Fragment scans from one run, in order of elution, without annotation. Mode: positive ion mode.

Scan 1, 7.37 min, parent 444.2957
347.3142 100
364.3417 73
442.1786 34
339.1340 34
118.1076 33
131.0704 31
180.1391 30
186.9444 29
203.1772 28
415.2242 26

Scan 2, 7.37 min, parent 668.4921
281.2476 100
668.4925 89
282.2509 62
651.4703 34
219.2123 28
471.2350 26
214.1921 25
179.1825 23
141.1267 21
233.0466 21

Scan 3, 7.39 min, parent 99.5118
98.0045 100
88.0252 51
97.0269 48
97.0093 38
79.0191 38
80.9391 37
80.9946 36
91.0213 30

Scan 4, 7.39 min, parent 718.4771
718.4772 100
716.5407 24
515.2543 21
715.9788 18
715.5161 18
133.0885 16
139.1312 14
455.3823 14
463.2484 13
619.4389 13

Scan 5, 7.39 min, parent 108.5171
108.5155 100
100.5676 59
85.2387 24

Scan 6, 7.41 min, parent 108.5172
98.5119 100
98.0127 77
89.0052 67
100.5073 64
99.5118 51
108.5196 50
86.5043 27
97.5112 19

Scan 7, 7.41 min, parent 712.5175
281.2430 100
712.5165 50
133.0863 44
123.1244 36
510.3610 36
375.2038 36
465.2172 35
279.8115 34
587.3575 33
157.1259 33

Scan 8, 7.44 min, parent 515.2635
515.2617 100
435.3155 6
185.0223 6
435.3635 6
215.2116 5
109.1148 5
200.9899 4
395.3083 4
259.0080 4
410.3010 4

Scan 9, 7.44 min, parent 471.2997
391.3423 100
140.0615 32
195.1239 32
392.3461 31
469.3813 29
133.0831 27
114.0152 21
392.4165 21
281.2432 20
308.3257 18

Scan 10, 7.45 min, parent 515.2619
515.2617 100
435.3607 14
281.2410 7
513.3530 7
391.2871 6
240.0879 6
397.2716 5
455.3246 5
353.2599 5
285.2780 4

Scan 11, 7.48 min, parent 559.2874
559.2894 100
439.3398 5
479.3338 5
440.3349 5
351.2664 4
267.1198 4
497.3007 4
486.6700 4
211.0990 4
259.1359 4

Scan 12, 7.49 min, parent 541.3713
541.3720 100
458.3555 63
327.1962 40
299.1886 35
459.3453 33
507.4899 31
353.2587 28
385.2002 27
269.2326 25
150.9678 23

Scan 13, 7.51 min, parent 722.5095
722.5096 100
207.0119 31
204.7585 27
133.0808 24
560.3141 24
611.4130 24
503.2453 22
421.0327 21
266.1168 21
123.0803 20

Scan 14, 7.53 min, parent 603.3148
603.3137 100
483.3670 27
355.2643 12
329.1523 11
281.2357 11
184.8926 9
340.2881 9
373.2119 9
243.1253 8
283.2570 8

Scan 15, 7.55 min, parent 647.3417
647.3405 100
528.3927 15
527.3904 9
307.2561 8
645.3457 7
644.0435 7
253.1897 6
455.1450 6
257.1558 6
444.0260 6

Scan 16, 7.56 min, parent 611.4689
269.2448 100
283.2687 85
133.0832 61
611.4614 56
477.3003 42
221.1399 40
89.0642 39
155.0670 36
329.3038 36
609.4194 35

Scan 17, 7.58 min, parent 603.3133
603.3158 100
314.1861 32
589.4167 28
133.0843 26
285.2781 25
600.4243 25
188.1014 24
567.6620 24
271.1508 22
326.2590 22

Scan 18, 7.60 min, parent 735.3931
735.3909 100
615.4393 16
732.4825 9
655.4849 7
379.2807 4
241.1210 4
435.3126 4
733.4977 4
616.4469 4
380.2919 4

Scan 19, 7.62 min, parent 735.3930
735.3934 100
379.2830 16
732.4875 11
615.4441 10
655.4949 6
307.2598 5
339.1159 5
634.4651 4
731.4904 4
327.1346 4

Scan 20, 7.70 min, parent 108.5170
98.0122 100
98.5113 35
97.0269 25
99.5078 24
95.9685 11

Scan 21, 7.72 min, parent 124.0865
124.0861 100
83.2373 23

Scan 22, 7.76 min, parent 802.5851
283.2628 100
802.5829 76
284.2633 24
133.0878 18
89.0502 17
242.8589 17
655.3682 16
244.1680 16
543.2913 16
553.4159 16

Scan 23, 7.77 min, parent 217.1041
217.1045 100
101.0587 35
176.1065 34
187.1321 28
176.9729 22
175.1055 8

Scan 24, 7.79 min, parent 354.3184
331.3002 100
213.1490 43
349.2880 42
195.0264 42
215.1679 40
310.2241 39
313.2982 39
354.3193 39
325.9145 38
113.0790 38

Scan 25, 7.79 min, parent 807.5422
807.5497 100
284.8419 38
208.0000 36
217.1202 36
280.9134 36
804.5299 33
573.2981 31
284.1545 30
211.1078 29
750.9673 27

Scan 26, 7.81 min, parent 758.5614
283.2597 100
758.5665 74
284.2639 46
427.0175 26
283.2983 23
223.1367 22
546.2373 21
750.0411 21
250.1715 20
643.4229 20

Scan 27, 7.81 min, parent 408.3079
250.1774 100
173.1773 49
242.8433 44
312.9012 39
392.2118 39
97.1033 35
220.1653 32
341.1578 32
349.2983 32
342.0322 31

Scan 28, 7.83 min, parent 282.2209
282.2206 100
225.1486 9
211.1293 9
101.0597 9
221.0422 8
145.0837 7
139.1429 7
168.0853 7
241.2536 7
163.1403 7

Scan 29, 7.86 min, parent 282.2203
282.2200 100
177.0972 26
211.1346 22
182.0948 21
169.0635 20
186.1124 20
212.1344 19
125.1355 19
170.0990 18
231.0209 16

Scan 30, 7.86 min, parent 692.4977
692.4989 100
133.0854 8
503.3571 8
132.1080 8
287.1413 8
281.1133 7
339.1560 6
233.2258 6
238.0992 6
148.9814 6

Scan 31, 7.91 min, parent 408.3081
250.1755 100
221.1720 49
81.0184 45
220.1698 37
192.1415 32
210.1297 30
251.1783 30
94.0252 25
138.0570 25
237.1706 24

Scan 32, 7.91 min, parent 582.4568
283.2638 100
89.0620 97
133.0838 72
566.4335 72
177.1112 57
520.7468 55
582.4504 53
156.0984 52
579.4225 52
265.1805 46

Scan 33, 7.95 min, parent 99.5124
97.0094 100
99.5093 81
88.0215 62

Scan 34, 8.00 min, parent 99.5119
97.0124 100
99.5119 68
75.1259 11

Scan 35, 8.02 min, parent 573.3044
573.3027 100
570.3992 17
571.4057 13
453.3499 11
493.4144 9
397.7311 8
162.9983 7
102.0724 7
444.7510 7
144.1085 6

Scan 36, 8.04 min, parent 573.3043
573.3072 100
570.4056 18
453.3427 12
454.3592 8
310.7216 8
166.8737 7
493.3416 7
281.0868 6
166.9508 6
395.2691 6

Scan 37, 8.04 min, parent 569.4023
569.4022 100
543.1664 25
471.1793 20
133.0832 18
527.9843 18
163.1481 18
554.3939 18
199.1316 17
271.2754 17
489.3537 17

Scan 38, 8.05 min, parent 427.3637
427.3609 100
425.3004 61
178.1623 43
212.0882 40
201.1705 37
319.2164 37
385.3879 35
121.0993 34
143.1199 34
153.1032 34

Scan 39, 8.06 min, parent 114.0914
114.0913 100
96.0796 4

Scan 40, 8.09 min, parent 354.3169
354.3163 100
331.3106 75
223.1724 51
97.0661 50
99.0603 47
149.1003 47
252.1785 47
251.9165 46
352.1688 46
349.2835 45

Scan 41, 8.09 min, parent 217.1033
217.1042 100
135.9258 31
158.0802 26
90.9720 19
156.9516 17
158.1068 16
181.1598 13
174.9608 13

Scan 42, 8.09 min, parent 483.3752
481.2955 100
254.0983 95
480.4355 76
234.1040 67
445.3381 64
301.2115 59
323.2284 58
235.1271 56
334.9299 56
341.1762 52

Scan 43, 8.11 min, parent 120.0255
108.5149 100
88.0196 56
100.5139 51
109.6533 29
120.0230 28
114.9788 15
99.5119 14

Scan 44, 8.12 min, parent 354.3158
331.3083 100
354.3173 77
183.1533 54
212.0997 46
313.2929 46
314.3037 44
323.1407 44
339.3319 44
99.0662 43
89.0446 43

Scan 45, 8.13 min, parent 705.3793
705.3843 100
585.4330 13
554.3611 9
586.4299 7
215.8188 7
666.4736 6
89.0615 6
582.4014 6
656.2033 6
603.4529 6

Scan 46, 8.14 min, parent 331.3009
331.3034 100
329.2318 43
118.0775 41
289.1458 39
231.1268 36
213.2013 35
230.1366 33
297.3086 33
198.0026 32
284.2686 32

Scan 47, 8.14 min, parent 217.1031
217.1034 100
194.9765 68
194.1668 67
159.9745 60
172.0909 56
183.1103 51
199.9262 41

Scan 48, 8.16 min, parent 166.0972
166.0993 100
124.0863 56
147.0522 23
126.1092 18
125.0799 17
135.0835 17
109.0733 16
108.0419 6

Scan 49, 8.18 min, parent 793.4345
793.4338 100
673.4861 16
175.1339 16
791.5060 11
133.0878 10
334.9627 10
239.0880 10
286.0779 10
341.9589 10
736.5627 10

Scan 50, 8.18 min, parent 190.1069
130.0843 100
154.9631 76
172.9760 74
100.0978 71
113.9388 19

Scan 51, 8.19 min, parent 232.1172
172.0965 100
87.0469 36
173.0911 32
90.9740 27
151.9367 23

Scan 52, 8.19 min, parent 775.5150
775.5222 100
117.0966 38
158.9603 34
673.4144 32
186.1029 31
166.1247 30
772.4240 30
480.2539 29
397.7350 29
301.2082 28

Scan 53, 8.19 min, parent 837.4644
837.4573 100
737.5203 21
273.1546 17
233.1681 17
270.9905 17
283.2672 16
197.2481 15
182.0895 14
325.0394 14
718.5122 14

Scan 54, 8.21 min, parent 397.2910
397.2876 100
379.3195 47
374.1986 38
375.2155 34
158.9904 33
141.1126 33
215.1417 33
254.0920 30
279.1038 30
141.0063 28

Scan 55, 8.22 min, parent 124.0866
124.0860 100
105.9588 9

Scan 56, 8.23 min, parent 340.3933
340.3893 100
90.9777 19
158.9603 17
240.2390 17
277.1378 16
123.0759 15
283.1568 14
304.0646 14
229.2326 14
242.8310 14

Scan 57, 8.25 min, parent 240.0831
172.0967 100
240.0839 88
211.0992 53
125.9931 49
225.0981 43
124.1191 36
194.0754 34
160.0801 32
163.0719 32
126.1069 28

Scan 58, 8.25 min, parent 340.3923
340.3923 100
266.2663 31
115.0407 30
242.8466 25
205.1571 24
248.1853 22
323.2321 21
97.1034 21
323.1892 19
278.1681 19

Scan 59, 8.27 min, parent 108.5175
98.0131 100
90.9986 60

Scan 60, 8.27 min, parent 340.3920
340.3904 100
253.1234 28
298.2588 25
142.9463 24
238.8607 23
158.9679 22
338.3586 21
285.1440 21
317.8048 19
99.0069 18

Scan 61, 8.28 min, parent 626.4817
626.4833 100
307.1821 38
579.2396 29
624.4445 28
564.4747 28
247.8285 27
267.1071 27
624.3947 27
135.1182 27
197.2314 27

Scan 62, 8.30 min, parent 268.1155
268.1138 100
101.0572 46
186.1106 41
172.0954 40
226.1042 30
212.1431 29
251.1914 22
151.0950 19
185.1495 19
175.0845 19

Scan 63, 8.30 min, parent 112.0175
100.0162 100
88.0047 59
109.0172 52
98.9633 39
99.8612 39
109.0525 34

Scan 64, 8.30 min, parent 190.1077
130.0839 100
160.0977 44
87.0423 41
172.0887 40
121.9669 39
174.0706 39
148.0947 37
166.9816 34
130.9362 34
131.0910 33

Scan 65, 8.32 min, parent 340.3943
340.3935 100
121.1101 25
127.1494 22
294.1669 19
302.1509 19
240.2299 18
277.2141 17
338.3342 16
263.2162 16
264.9445 15

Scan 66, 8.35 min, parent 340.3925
340.3938 100
268.1967 16
220.1214 15
274.0031 14
185.8915 14
268.9134 13
99.0762 12
240.2330 11
338.3441 11
259.9113 10

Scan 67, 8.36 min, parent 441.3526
441.3497 100
187.1349 42
423.3452 40
255.1199 37
124.0860 36
325.2762 35
273.1154 34
371.2257 32
160.9138 31
258.8995 31

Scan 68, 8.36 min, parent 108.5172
108.5163 100
101.0108 60
86.5062 50
99.5139 49
98.0125 47

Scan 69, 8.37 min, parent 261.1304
261.1288 100
238.9160 17
175.9906 17
203.0102 16
128.0499 16
177.0761 15
202.9876 12
155.0374 12
236.8924 9

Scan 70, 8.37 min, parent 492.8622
449.3858 100
214.1603 60
206.9292 56
330.7594 54
231.1873 51
267.1526 51
306.1273 51
360.8732 50
477.3658 48
240.0882 45

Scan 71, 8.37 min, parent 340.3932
340.3909 100
111.0926 19
228.0305 18
149.1271 18
225.1458 17
184.8819 15
158.9604 15
270.1372 15
246.1789 12
300.1742 12

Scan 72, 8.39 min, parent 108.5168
100.0123 100
108.5156 93
98.0145 61
99.5100 50
86.5044 40
98.5071 37
99.6905 16

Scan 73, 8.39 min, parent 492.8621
173.1502 100
491.2978 94
403.2929 75
117.0895 74
398.3262 71
133.0855 68
115.1089 67
185.1280 67
429.2802 67
239.1189 65

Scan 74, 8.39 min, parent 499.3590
499.3614 100
497.3734 25
251.1001 19
496.3422 19
236.9536 19
321.2374 18
435.3395 18
248.9062 18
268.1162 17
361.2547 17

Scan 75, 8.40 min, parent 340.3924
340.3934 100
120.9854 28
206.0693 27
135.0050 26
238.0902 25
208.1119 21
205.0746 19
299.0833 16
263.0357 15
213.1027 15

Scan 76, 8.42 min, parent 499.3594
499.3567 100
497.3541 32
497.3649 28
172.0974 18
442.1976 18
297.8676 17
143.1056 16
227.2327 16
242.8467 16
303.8396 16

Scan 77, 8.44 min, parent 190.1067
190.1043 100
130.0838 72
162.0732 46
87.0431 44
180.9806 40
88.0769 35
122.0701 28
166.9815 26
173.0728 26
144.0989 22

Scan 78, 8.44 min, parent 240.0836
158.0812 100
240.0854 61
172.0963 37
222.1432 32
95.0845 31
193.9839 30
204.1532 30
181.9500 27
115.8801 26
147.9761 25

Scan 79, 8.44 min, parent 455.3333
455.3353 100
411.1794 24
326.2411 22
453.3401 21
120.9876 20
391.2008 20
399.2112 20
192.8753 19
375.3335 18
435.1817 18

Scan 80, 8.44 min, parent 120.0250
99.5099 100
100.5138 51
108.5155 42
116.9482 31

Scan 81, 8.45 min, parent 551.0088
95.0061 100
205.1201 85
312.6798 83
505.8623 83
229.9315 79
528.5195 78
228.9167 72
321.1945 72
352.9265 72
548.3349 72

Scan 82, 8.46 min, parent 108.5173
86.5061 100
100.5098 86
99.5099 50
108.5186 48
98.0154 46
98.4696 8

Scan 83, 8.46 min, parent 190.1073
130.0867 100
121.0925 52
162.0985 44
87.0395 40
147.9543 40
172.0908 36
131.0704 35
173.0832 35
172.9812 27
120.9482 24

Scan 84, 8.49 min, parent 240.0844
172.0925 100
240.0832 70
138.0968 59
99.0801 58
197.0862 50
95.0865 44
184.2068 44
116.9698 43
166.1017 40
183.0942 38

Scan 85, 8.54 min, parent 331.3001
331.2983 100
329.2405 69
313.2901 53
215.0163 43
155.1066 35
99.0603 33
128.9512 32
167.1100 31
169.1153 31
98.0616 30

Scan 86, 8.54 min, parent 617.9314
617.9310 100
486.4291 60
615.4557 58
87.0469 45
90.0623 45
99.1176 45
166.0888 43
385.4462 41
294.7057 41
191.1042 40

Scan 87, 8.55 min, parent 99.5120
97.0125 100
88.0084 44
79.0015 43
83.0488 32
97.8551 18
89.0015 17

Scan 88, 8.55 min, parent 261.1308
261.1268 100
113.9431 24
216.1226 23
105.0359 21
133.1039 18
241.0964 16
200.1258 16
118.9691 15
204.0936 15
221.1340 14

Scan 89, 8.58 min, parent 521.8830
381.3300 100
115.1110 54
101.0927 52
441.3510 50
429.2995 37
442.3603 35
506.3904 32
116.1157 31
291.2252 31
173.1566 31

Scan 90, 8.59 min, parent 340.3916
340.3918 100
210.1069 27
80.9482 26
185.8861 25
298.1834 25
186.0596 24
325.2906 23
292.8694 22
338.2783 21
133.0947 19

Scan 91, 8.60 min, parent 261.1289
261.1306 100
144.1061 17
201.0916 14
207.8538 12
175.1134 11
205.0803 6

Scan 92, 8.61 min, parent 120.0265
97.0309 100
108.5176 67

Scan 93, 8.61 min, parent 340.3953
340.3921 100
321.3203 46
338.3456 46
303.3165 40
301.1370 35
197.1058 30
322.3250 30
126.1047 30
173.1094 29
294.9072 29

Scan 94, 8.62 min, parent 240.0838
240.0828 100
172.0975 58
109.9867 32
132.0647 28
159.1184 27
80.9446 25
184.8901 25
99.1138 25
158.0710 23
207.0951 23

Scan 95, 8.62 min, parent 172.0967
135.0397 100
172.0986 91
87.0433 84
162.0227 81

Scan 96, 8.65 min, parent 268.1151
268.1121 100
186.1121 90
172.0994 34
176.1040 24
85.0976 18
136.0070 18
249.1447 18
187.1160 18
209.8477 18
229.1425 15

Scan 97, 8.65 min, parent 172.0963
172.0938 100
135.9259 40
136.0859 27
148.9791 27
87.0414 26
163.0314 23
154.1279 22
155.9770 19
156.9965 16
89.9738 3

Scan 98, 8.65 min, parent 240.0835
240.0813 100
172.0956 85
87.0422 50
172.1353 34
158.0781 30
140.9875 29
191.1730 27
83.0833 26
182.1352 22
127.1001 17

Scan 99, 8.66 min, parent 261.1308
261.1317 100
219.1550 15
193.0301 13
201.1170 13
132.9847 12
162.9020 12
215.1156 12
80.9464 11
172.0988 10
183.0512 9

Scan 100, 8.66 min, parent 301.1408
301.1390 100
125.0978 40
283.1812 39
238.1179 37
285.2717 36
225.0743 36
216.9183 34
135.1206 33
185.8888 33
279.9016 33

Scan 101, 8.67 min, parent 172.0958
172.0946 100
162.0379 67
153.1054 49
101.0787 46
140.9923 43
87.0467 39

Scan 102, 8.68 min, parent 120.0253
108.5155 100
109.0173 54
99.5090 43

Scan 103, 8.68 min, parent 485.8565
172.0955 100
254.0969 85
477.8488 54
283.1938 52
141.1599 51
133.0970 50
336.7627 50
221.2317 44
253.8102 43
226.0566 42

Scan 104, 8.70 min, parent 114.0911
114.0918 100
114.0578 18
113.0697 15
114.0323 13
114.1321 10
113.0516 9

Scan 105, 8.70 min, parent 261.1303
261.1293 100
212.2389 14
173.0180 11
191.0989 11
133.9792 10
220.9066 8
215.0661 7

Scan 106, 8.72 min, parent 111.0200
94.0639 100

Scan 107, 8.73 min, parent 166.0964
124.0871 100
166.0994 87
96.0855 36
149.1101 35
108.0812 34
149.0791 34
125.0896 32
99.0406 29
120.0776 26

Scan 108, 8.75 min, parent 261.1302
261.1313 100
192.8643 48
186.1084 42
184.0908 38
219.9709 36
177.0735 35
243.0914 27
192.1004 17

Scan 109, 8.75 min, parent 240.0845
172.0966 100
240.0832 71
158.0844 28
183.1130 27
111.9656 23
172.1274 22
173.0964 19
198.9100 19
80.9464 13
91.1162 7

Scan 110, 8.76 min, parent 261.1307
261.1319 100
218.1525 14
249.8919 13
107.9675 10
158.0743 10
200.1314 9
217.0939 9
232.8890 8
233.1287 8
196.8574 8

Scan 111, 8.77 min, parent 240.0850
172.0931 100
240.0833 92
82.9492 37
186.2249 36
171.9188 34
90.9740 32
173.1001 32
89.0559 29
180.0592 28
158.9879 26

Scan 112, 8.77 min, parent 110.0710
110.0735 100
88.0066 50
106.0120 41
98.9633 31

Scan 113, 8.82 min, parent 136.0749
117.9621 100
119.0667 72
108.0791 66
109.0754 44

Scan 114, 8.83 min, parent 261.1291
261.1295 100
132.9250 15
174.9345 13
186.1056 12
113.0346 12
233.1286 11
101.0567 10
184.1015 10
201.1225 9
111.0629 9

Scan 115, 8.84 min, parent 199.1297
199.1304 100
166.2143 94
98.9614 72
142.1583 55
158.9653 44
177.9500 42
182.8171 7

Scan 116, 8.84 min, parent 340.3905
340.3905 100
95.0826 52
85.0663 37
131.1023 35
224.9817 34
318.0599 32
173.0701 29
244.1525 29
295.1939 27
153.0536 26

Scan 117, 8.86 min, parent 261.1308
261.1295 100
123.1223 26
239.8911 15
186.1111 14
146.0792 14
201.0916 12
172.0909 10

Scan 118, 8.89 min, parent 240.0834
172.0943 100
240.0799 95
199.0896 39
195.0155 36
158.0789 35
142.1632 34
220.8476 31
198.0755 30
87.0414 27
133.0833 27

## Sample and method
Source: Homo sapiens
Mass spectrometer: maXis
Sample: treatment: personal products before study; material: skin swab, Face; time: week 0; clinical group: healthy; method: C18 positive ESI, maXis Q-TOF
Data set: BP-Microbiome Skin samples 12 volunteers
